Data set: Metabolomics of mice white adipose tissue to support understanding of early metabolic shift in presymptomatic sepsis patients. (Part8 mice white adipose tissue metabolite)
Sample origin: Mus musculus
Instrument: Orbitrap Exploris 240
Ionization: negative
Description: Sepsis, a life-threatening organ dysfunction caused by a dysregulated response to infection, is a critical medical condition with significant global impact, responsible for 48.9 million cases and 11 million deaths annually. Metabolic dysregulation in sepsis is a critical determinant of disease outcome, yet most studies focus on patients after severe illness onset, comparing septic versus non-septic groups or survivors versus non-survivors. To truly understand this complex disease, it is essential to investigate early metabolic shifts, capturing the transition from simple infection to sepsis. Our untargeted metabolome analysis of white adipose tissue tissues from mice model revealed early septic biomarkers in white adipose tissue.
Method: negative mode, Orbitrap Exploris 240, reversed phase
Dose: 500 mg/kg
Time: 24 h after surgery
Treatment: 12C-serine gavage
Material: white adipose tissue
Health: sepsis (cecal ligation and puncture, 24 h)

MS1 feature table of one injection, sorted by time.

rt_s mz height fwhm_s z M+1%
424 324.007 5.0e4 3 - -
424 172.894 3.8e4 37 - -
424 195.874 1.0e5 37 - -
424 92.920 8.5e4 74 - -
424 216.883 6.6e4 13 - -
424 216.870 3.1e4 12 - -
424 321.841 2.9e4 3 - -
424 281.863 2.6e4 11 - -
425 182.989 8.1e4 7 - -
425 178.880 7.7e4 77 - -
425 285.080 6.9e4 3 - -
425 257.906 3.5e4 28 - -
425 212.864 3.4e4 40 - -
425 121.913 2.6e4 15 - -
426 230.986 8.9e4 3 - -
426 223.902 7.0e4 9 - -
426 176.909 3.8e4 12 - -
426 173.909 3.1e4 37 - -
426 525.808 3.0e4 76 - -
427 169.925 1.2e5 61 - -
427 261.135 9.4e4 3 - -
427 227.093 5.1e4 3 - -
427 219.950 4.3e4 7 - -
428 174.908 3.3e4 18 - -
428 204.018 2.8e4 21 - -
429 205.014 3.7e4 14 - -
429 617.767 3.3e4 3 - -
429 190.933 3.1e4 4 - -
429 526.774 2.6e4 14 - -
429 213.015 2.6e4 7 - -
430 151.884 7.4e4 37 - -
430 102.934 5.4e4 15 - -
430 178.904 4.8e4 49 - -
430 190.888 3.3e4 25 - -
430 134.914 3.2e4 39 - -
430 209.919 3.2e4 12 - -
431 150.877 7.2e4 62 - -
431 170.911 2.7e4 28 - -
432 239.093 1.1e5 3 - -
432 266.896 3.6e4 36 - -
432 208.977 2.8e4 13 - -
432 410.812 2.7e4 9 - -
434 302.822 2.7e4 16 - -
434 314.848 2.7e4 13 - -
434 212.911 2.6e4 24 - -
435 167.108 5.6e4 4 - -
435 121.029 4.9e4 8 - -
435 294.982 4.5e4 2 - -
435 235.995 2.9e4 3 - -
435 466.748 2.8e4 43 - -
435 342.854 2.7e4 13 - -
436 185.082 1.1e5 5 - -
436 243.124 6.0e4 6 - -
436 205.035 3.1e4 14 - -
436 249.032 9.8e4 3 - -
436 301.932 9.3e4 3 - -
436 322.941 3.3e4 3 - -
437 276.994 4.7e4 3 - -
437 305.013 3.7e4 3 - -
437 199.097 3.3e4 9 - -
438 125.097 1.2e5 3 - -
438 339.956 1.1e5 3 - -
438 209.079 8.1e4 3 - -
438 332.020 7.7e4 3 - -
438 241.039 6.7e4 3 - -
438 299.096 6.4e4 4 - -
438 287.022 6.2e4 3 - -
438 321.991 4.4e4 3 - -
438 328.026 4.4e4 3 - -
438 155.071 5.1e4 3 - -
438 230.986 3.9e4 3 - -
440 362.031 7.5e4 3 - -
440 255.070 5.0e4 3 - -
440 340.019 4.6e4 3 - -
440 271.166 5.5e4 3 - -
440 327.994 4.5e4 3 - -
440 329.991 3.1e4 3 - -
442 131.071 2.6e4 15 - -
442 299.027 5.9e4 3 - -
442 112.988 4.6e4 9 - -
442 415.954 3.6e4 7 - -
443 357.196 1.1e5 3 - -
443 84.991 2.9e4 45 - -
444 255.062 1.3e5 2 - -
444 336.187 9.0e4 3 - -
444 756.740 2.6e4 9 - -
444 152.002 2.6e4 3 - -
444 223.028 9.0e4 5 - -
444 257.913 3.1e4 9 - -
444 667.704 2.6e4 9 - -
445 287.198 1.2e5 3 - -
445 146.935 3.3e4 67 - -
445 519.779 3.0e4 55 - -
445 278.889 2.7e4 10 - -
449 152.035 4.9e4 3 - -
449 660.824 3.2e4 9 - -
450 392.894 3.3e4 13 - -
450 165.979 1.2e5 3 - -
450 324.908 3.0e4 26 - -
451 488.779 3.0e4 23 - -
